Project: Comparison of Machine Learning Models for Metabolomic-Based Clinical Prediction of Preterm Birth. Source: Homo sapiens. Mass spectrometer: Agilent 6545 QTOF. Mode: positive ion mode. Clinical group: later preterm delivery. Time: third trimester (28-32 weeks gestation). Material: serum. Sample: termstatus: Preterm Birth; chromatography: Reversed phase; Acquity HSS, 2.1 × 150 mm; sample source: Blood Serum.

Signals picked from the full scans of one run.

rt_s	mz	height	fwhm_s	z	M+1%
111	235.048	7.1e3	7	1	7
111	173.079	6.2e5	7	1	5
116	118.086	7.3e3	11	1	6
119	191.029	2.0e4	6	1	4
119	169.048	1.2e5	6	1	4
119	185.079	3.6e4	7	1	5
119	140.068	2.6e4	9	1	4
119	167.031	1.5e4	6	1	5
119	289.089	8.6e3	6	1	9
121	212.089	1.5e4	7	1	7
122	418.192	1.1e4	6	1	14
124	100.112	6.6e3	5	-	-
125	245.099	2.0e4	8	1	8
128	198.074	4.4e3	7	-	-
132	231.084	4.7e3	8	-	-
133	189.102	4.6e3	8	-	-
134	161.019	1.1e4	7	-	-
136	171.063	6.3e3	7	1	6
140	143.068	5.9e3	6	1	7
140	121.051	2.8e4	3	-	-
143	186.113	1.1e5	4	1	6
146	245.100	3.6e4	9	1	7
147	194.079	3.7e4	17	1	5
148	157.084	6.7e3	6	-	-
149	138.091	2.0e4	7	1	6
149	187.094	1.1e4	7	-	-
153	323.157	7.9e3	7	1	13
153	166.087	1.1e6	8	1	9
153	120.081	6.3e5	7	1	7
153	103.054	5.5e4	6	1	6
153	107.049	4.9e3	6	-	-
154	185.079	4.6e3	11	1	9
154	131.049	5.2e3	7	1	9
157	305.147	8.5e3	36	1	13
157	189.043	5.0e3	5	-	-
159	100.076	7.3e4	7	1	3
160	122.058	4.0e4	6	-	-
160	203.053	5.4e3	7	1	7
162	154.084	1.3e5	7	-	-
162	213.073	2.4e4	9	1	6
162	132.102	1.9e4	8	1	5
163	155.087	5.2e3	8	-	-
165	192.063	4.5e3	7	1	8
167	183.063	9.1e4	5	1	4
167	205.045	6.1e3	6	1	7
169	168.063	9.7e3	5	1	6
170	202.144	8.3e3	5	1	9
171	201.110	9.7e4	4	1	5
173	201.073	1.2e4	4	1	6
173	229.070	7.6e3	5	1	8
174	89.507	8.4e3	252	-	-
174	211.094	4.7e3	6	1	10
177	184.169	1.1e4	4	1	8
177	157.084	1.3e5	4	1	4
178	217.105	8.7e5	4	1	8
178	195.123	1.3e4	4	1	7
179	239.139	4.0e4	7	1	9
180	379.711	6.1e3	3	2	31
180	228.120	5.7e3	4	-	-
181	211.094	8.4e3	8	-	-
181	185.042	1.2e4	4	1	5
181	187.094	3.1e4	4	1	5
184	168.064	5.8e3	5	1	8
185	171.099	2.0e4	3	1	5
185	170.118	8.3e3	3	-	-
185	181.072	9.2e3	3	1	18
185	185.079	8.9e3	4	1	7
185	431.225	6.4e3	3	-	-
186	301.125	1.3e4	4	1	11
187	197.079	1.5e4	4	1	7
188	201.110	2.7e5	4	1	5
188	231.170	1.2e4	3	1	10
189	157.084	2.4e5	5	1	4
189	219.053	6.2e3	4	-	-
191	195.110	1.9e4	3	1	7
191	227.139	9.5e3	4	1	10
191	185.042	1.8e4	5	1	6
192	213.073	4.3e3	4	1	9
192	302.196	1.8e4	3	1	11
193	207.110	1.0e4	3	1	8
193	376.232	6.1e3	3	1	15
193	223.058	1.4e4	3	1	7
194	61.007	4.7e3	121	-	-
195	215.089	1.2e4	3	1	7
195	239.139	4.5e4	4	1	9
195	261.121	8.7e3	4	1	11
196	187.094	1.2e5	3	1	4
196	169.084	2.4e4	4	1	5
196	305.147	2.1e4	9	1	11
197	404.215	4.7e3	3	1	16
198	229.068	2.9e4	3	1	6
198	332.206	6.5e3	3	1	16
199	211.094	1.3e4	10	-	-
200	181.084	5.2e3	4	-	-
201	323.157	5.2e3	4	1	16
202	185.079	7.3e4	3	1	4
202	207.060	3.0e4	3	1	5
202	127.075	1.5e4	3	1	7
202	247.049	5.8e3	4	1	9
202	241.104	7.6e3	4	1	10
203	260.149	5.0e3	5	-	-
203	224.090	7.8e4	3	1	7
203	243.183	9.6e3	3	2	28
203	215.089	6.9e3	3	1	8
203	197.079	3.2e4	3	1	6
204	303.141	1.4e4	3	1	10
205	293.147	4.7e3	5	-	-
205	261.131	3.2e5	3	1	9
205	239.148	6.9e3	3	1	10
206	157.084	3.9e5	3	1	5
206	227.088	6.6e3	4	1	9
206	135.101	4.4e3	3	-	-
206	173.018	4.5e3	4	-	-
206	183.063	2.2e4	4	1	5
206	181.072	5.5e3	3	-	-
207	263.136	2.0e4	3	1	8
207	221.170	9.4e3	3	2	24
208	200.128	6.0e3	3	1	10
208	132.080	7.2e3	3	1	8
208	205.098	4.5e5	4	1	10
208	188.071	4.4e5	4	1	8
208	434.226	6.4e4	3	1	13
208	146.060	1.2e4	3	1	8
208	144.081	1.0e4	3	-	-
208	159.091	9.3e3	3	1	10
208	118.065	8.7e3	3	1	7
209	416.215	8.2e4	11	1	15
210	223.057	5.9e3	4	1	9
210	219.110	6.8e3	3	1	8
210	372.188	4.7e3	16	-	-
211	183.100	6.4e3	3	1	7
212	231.121	2.0e4	3	1	7
212	236.128	4.9e3	3	1	12
212	281.113	1.6e4	3	1	10
212	233.063	6.4e3	3	-	-
212	217.097	1.3e4	3	1	10
212	241.104	8.2e3	4	1	10
212	237.160	5.9e3	3	1	13
212	199.157	5.3e3	3	2	26
213	602.313	4.8e3	3	1	21
214	105.526	1.2e4	4	-	-
215	175.035	1.3e5	3	1	4
215	305.097	2.8e4	3	1	8
215	327.079	2.8e4	3	1	7
215	169.017	1.5e4	4	1	5
215	150.044	1.1e4	3	2	11
215	113.060	8.6e3	4	1	6
215	299.080	7.6e3	3	1	9
215	153.052	7.5e3	4	1	6
215	241.155	8.4e4	3	1	8
215	263.136	5.2e3	3	1	12
215	261.124	4.6e3	3	1	14
215	227.089	5.5e4	4	1	6
215	251.175	4.3e4	3	1	10
215	151.032	2.2e4	4	1	7
215	121.089	2.0e4	3	1	8
215	126.091	6.6e3	3	-	-
215	542.294	4.3e3	4	-	-
216	103.089	2.6e4	3	-	-
216	300.216	8.7e3	3	1	15
216	209.129	6.7e3	3	1	10
217	201.110	3.2e4	8	1	6
217	181.084	1.1e4	3	-	-
217	239.089	5.0e3	3	1	9
218	199.094	1.1e4	4	1	6
218	183.063	4.3e3	3	1	8
220	114.092	2.0e5	3	1	4
220	136.074	8.7e4	3	1	4
220	102.091	6.4e3	3	-	-
222	277.152	8.4e4	3	1	9
222	256.190	1.0e4	3	1	12
223	195.099	1.2e4	3	1	8
223	305.157	4.2e4	3	1	8
223	213.110	7.2e3	4	1	9
224	231.120	1.4e4	3	1	7
224	141.091	1.3e5	3	1	6
224	95.086	2.2e4	3	1	5
224	101.530	1.7e4	4	-	-
224	225.044	9.4e3	3	1	8
224	131.049	8.8e3	4	-	-
224	180.578	7.6e3	3	-	-
224	163.073	6.4e3	4	1	7
224	142.054	6.1e3	3	-	-
224	230.107	5.9e3	2	2	29
224	123.081	2.4e4	3	1	8
224	122.044	6.3e3	4	-	-
225	227.089	7.4e4	3	1	6
226	374.205	3.0e4	3	1	13
226	159.113	5.0e3	3	1	7
227	261.121	4.0e4	3	1	8
227	225.110	1.2e4	12	1	10
229	545.294	9.5e3	5	1	22
229	430.230	6.6e3	13	-	-
229	453.246	6.6e4	3	2	40
229	196.041	4.3e3	3	1	9
230	179.068	1.1e4	3	1	7
230	271.115	5.2e3	5	-	-
230	527.284	5.0e4	8	1	18
230	130.159	4.4e4	3	1	5
231	211.094	6.9e4	4	1	6
231	247.144	3.9e4	3	1	11
231	269.126	2.2e4	3	1	11
231	239.089	7.8e3	4	1	8
231	188.070	7.0e3	3	1	11
231	246.170	4.8e3	4	-	-
231	275.146	1.7e4	4	1	10
231	209.079	1.3e4	4	1	7
233	202.180	6.7e4	3	1	7
233	253.155	8.9e3	3	1	11
234	212.128	1.3e4	5	1	11
234	193.047	9.3e3	4	1	6
235	201.110	3.3e4	3	1	6
235	374.204	6.0e3	3	1	16
236	125.060	7.4e3	3	1	7
236	171.113	5.7e3	3	1	7
236	316.212	1.7e5	3	1	12
236	234.111	2.9e5	6	1	9
236	225.159	5.5e3	4	1	13
237	122.060	4.9e4	3	1	4
237	239.126	4.6e4	3	1	7
237	349.183	3.0e4	3	1	10
237	277.152	1.8e4	3	1	10
238	263.074	6.4e3	3	1	8
238	192.063	4.8e3	3	-	-
238	291.168	5.0e3	3	1	15
239	261.121	3.7e4	3	1	8
239	515.283	4.9e3	7	1	21
239	223.094	2.5e4	7	1	7
239	217.097	1.1e4	3	1	11
240	195.092	3.6e4	3	-	-
240	175.034	4.3e3	7	-	-
241	656.362	7.4e3	10	1	28
242	245.136	1.6e4	4	1	7
242	239.089	6.5e3	3	1	8
242	154.123	1.6e4	3	1	7
242	197.079	4.5e4	3	1	5
242	275.146	1.7e4	3	1	9
242	156.081	1.0e4	4	-	-
243	638.352	3.6e4	12	-	-
243	167.068	6.8e3	3	-	-
243	196.097	4.4e3	4	-	-
243	272.186	1.5e5	3	1	9
244	485.273	2.7e4	3	1	18
244	195.099	4.3e4	3	-	-
244	242.175	1.2e4	3	1	12
245	182.079	1.3e4	5	1	6
245	388.220	6.7e4	3	1	14
246	639.354	8.8e3	12	-	-
246	299.146	6.7e3	5	1	12
246	213.110	2.0e5	5	1	7
246	209.079	1.7e4	3	1	8
246	319.172	1.0e4	3	1	9
246	541.298	6.5e3	18	-	-
247	171.099	1.8e4	4	1	5
247	317.206	1.1e4	3	1	15
247	264.125	5.4e3	3	-	-
248	265.122	3.1e4	4	1	6
249	393.209	2.5e4	3	1	10
250	245.186	4.8e3	3	1	13
250	388.221	1.6e5	3	1	15
250	287.100	1.0e4	3	1	12
250	366.238	6.7e3	3	1	16
251	213.073	8.2e3	3	1	8
252	160.134	5.8e3	3	1	9
252	539.269	1.1e4	3	2	49
253	215.126	8.1e5	6	1	8
253	116.049	7.5e3	5	-	-
253	193.143	4.3e3	5	1	8
254	596.341	1.9e4	4	-	-
254	239.126	5.3e4	3	1	7
254	269.136	5.0e3	3	1	12
254	749.420	2.9e4	11	-	-
254	603.791	2.7e4	3	2	53
255	277.096	1.9e4	6	-	-
255	510.758	9.4e3	3	2	45
256	750.423	9.1e3	12	1	24
256	767.430	9.1e3	9	1	32
256	652.367	5.9e3	15	-	-
256	675.817	6.5e3	3	2	63
257	632.301	6.5e3	3	2	62
257	289.162	2.2e4	5	1	8
257	223.144	6.8e3	3	1	13
258	319.173	4.8e4	3	1	8
258	191.068	4.6e3	4	1	11
259	234.110	1.2e4	3	1	9
259	237.110	5.9e4	4	1	7
259	596.341	2.2e4	4	1	25
259	437.235	2.1e4	3	1	13
259	363.198	5.9e3	3	1	13
259	861.490	6.5e3	11	-	-
261	174.068	5.2e3	3	-	-
261	251.125	1.7e4	3	1	10
261	156.081	1.4e4	4	1	13
261	733.330	6.1e3	3	2	65
261	878.498	4.7e3	13	1	41
262	860.488	1.7e4	11	-	-
262	196.095	4.7e3	4	1	8
263	763.435	4.4e3	15	-	-
263	253.105	1.1e4	7	1	10
263	166.122	5.4e3	3	1	9
264	499.289	8.4e4	9	1	20
265	402.235	6.5e3	4	1	16
266	223.094	9.2e3	6	1	8
267	749.383	6.8e4	3	1	30
267	707.409	1.7e4	6	1	29
267	971.556	9.2e3	11	1	51
267	263.115	4.6e3	3	3	37
267	275.137	4.6e3	3	1	12
268	481.261	1.4e4	3	1	15
268	455.262	4.9e3	4	1	25
269	241.104	8.5e3	5	1	10
270	245.136	9.9e3	3	1	8
270	358.243	8.1e3	3	1	13
270	363.199	7.0e4	3	1	9
270	197.079	3.7e4	3	1	5
270	333.188	1.8e4	5	1	9
271	279.170	8.8e4	3	1	11
271	174.128	5.1e3	7	1	12
271	818.477	8.7e3	7	1	36
272	199.094	3.5e4	4	1	6
272	513.303	5.4e3	10	1	24
272	229.105	5.2e3	3	1	12
274	235.094	6.4e4	5	1	7
274	610.358	1.3e5	4	1	28
275	211.094	7.5e3	3	1	9
276	239.126	2.6e4	3	1	8
276	257.136	7.2e3	3	1	11
276	259.151	9.3e3	10	-	-
276	525.287	8.7e3	3	1	19
277	209.078	6.4e3	4	1	9
278	177.101	1.1e6	4	1	8
278	155.118	1.1e5	4	1	6
278	331.210	3.7e4	3	1	11
278	117.549	6.9e3	4	-	-
278	128.107	6.4e3	4	1	7
278	239.088	6.5e3	4	1	8
279	225.073	7.3e3	4	1	9
279	255.120	7.9e3	3	1	10
280	407.225	6.0e4	3	1	11
280	402.269	8.3e3	3	1	15
280	195.099	6.7e3	4	1	8
281	377.214	1.2e4	5	1	11
282	721.426	6.4e4	12	1	33
282	257.136	1.5e4	3	1	10
282	269.099	1.2e4	3	1	9
283	267.120	2.4e4	3	1	10
283	735.439	5.2e3	15	-	-
283	313.155	5.2e5	3	1	18
283	120.081	1.6e4	3	1	7
283	473.227	1.2e4	3	1	18
283	256.190	5.7e3	3	1	14
283	569.313	5.6e3	3	1	19
283	335.136	5.4e3	3	1	15
284	303.177	1.2e4	8	1	10
284	624.371	6.1e3	11	1	30
285	921.429	6.8e3	3	1	44
285	832.494	3.5e4	11	1	38
286	251.125	4.4e3	10	1	13
287	126.091	7.7e3	3	-	-
287	251.175	6.8e3	3	1	12
287	239.089	4.8e3	3	1	8
288	253.105	2.5e4	3	1	8
288	139.076	1.8e4	3	1	7
289	451.251	3.4e4	3	1	12
289	269.136	5.7e3	5	1	11
289	446.295	4.4e3	3	1	16
290	421.240	6.3e3	5	1	16
291	241.104	1.7e4	4	1	9
291	297.180	4.5e3	3	1	13
292	943.561	1.7e4	13	1	44
292	225.110	5.1e3	6	-	-
292	116.107	5.5e4	3	1	5
292	225.074	2.5e4	5	1	6
295	239.126	3.0e4	3	1	7
295	347.203	1.7e4	7	-	-
297	191.068	2.3e4	3	1	7
297	495.277	1.3e4	3	1	15
298	279.181	5.2e3	3	1	13
299	213.147	1.2e4	3	1	8
302	193.084	5.5e4	3	1	6
302	111.080	6.1e3	4	1	8
303	235.094	8.6e3	4	1	10
303	205.084	2.5e4	3	1	7
303	255.120	1.5e4	3	1	9
304	391.230	1.4e4	7	1	14
304	271.151	2.5e4	5	-	-
305	241.104	1.9e4	3	1	8
305	221.115	6.8e3	4	1	13
306	128.107	2.6e4	6	1	6
306	251.185	6.2e3	5	1	13
306	232.985	5.4e3	8	-	-
306	273.168	3.7e5	7	1	10
307	239.089	5.2e3	8	1	10
308	207.063	1.1e4	3	1	9
312	142.123	3.9e4	3	1	6
312	251.125	1.9e4	8	1	9
313	188.084	1.3e4	3	-	-
313	435.255	1.1e4	6	-	-
314	271.115	2.3e4	3	1	8
314	207.099	5.7e3	3	1	9
